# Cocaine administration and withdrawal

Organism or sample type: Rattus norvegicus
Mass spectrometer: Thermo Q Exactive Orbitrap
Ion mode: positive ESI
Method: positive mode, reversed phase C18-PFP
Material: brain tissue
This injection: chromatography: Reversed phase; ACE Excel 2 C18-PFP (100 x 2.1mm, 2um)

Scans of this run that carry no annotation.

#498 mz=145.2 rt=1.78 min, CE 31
```text
#1 85.1=999
#2 127.1=669
#3 99.2=76
#4 86.1=68
#5 126.2=65
#6 103.2=44
#7 98.1=30
#8 128.1=16
#9 102.1=12
#10 101.0=11
```

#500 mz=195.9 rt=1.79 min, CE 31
```text
#1 164.0=999
#2 133.2=113
#3 89.1=107
#4 177.1=79
#5 178.1=61
#6 151.1=50
#7 70.2=43
#8 138.3=38
#9 152.2=24
#10 181.6=22
```

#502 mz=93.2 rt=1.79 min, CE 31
```text
#1 75.1=999
#2 57.1=140
```

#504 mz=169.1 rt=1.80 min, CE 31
```text
#1 151.1=999
#2 141.1=605
#3 137.0=204
#4 123.1=192
#5 150.4=141
#6 152.2=98
#7 140.1=90
#8 107.1=75
#9 70.1=53
#10 124.2=47
```

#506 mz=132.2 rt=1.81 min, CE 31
```text
#1 86.1=999
#2 114.1=15
#3 113.1=11
```

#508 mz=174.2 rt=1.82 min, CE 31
```text
#1 128.2=999
#2 127.3=200
#3 157.1=28
#4 126.4=16
#5 156.1=16
```

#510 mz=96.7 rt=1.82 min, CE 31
```text
#1 69.1=999
#2 79.2=369
#3 68.0=81
```

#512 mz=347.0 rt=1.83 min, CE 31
```text
#1 174.2=999
#2 128.2=44
```

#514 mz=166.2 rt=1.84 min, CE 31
```text
#1 120.1=999
#2 149.0=27
```

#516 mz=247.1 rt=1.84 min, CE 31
```text
#1 118.1=999
#2 230.2=328
#3 72.2=144
#4 229.2=97
#5 184.2=64
#6 228.3=16
#7 130.2=15
#8 148.1=14
#9 171.0=13
#10 201.0=12
```

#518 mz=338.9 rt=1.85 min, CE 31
```text
#1 174.1=999
#2 166.1=838
#3 120.2=72
#4 128.2=32
#5 321.1=19
#6 167.2=15
```

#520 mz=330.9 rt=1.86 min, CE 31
```text
#1 166.1=999
#2 120.2=59
```
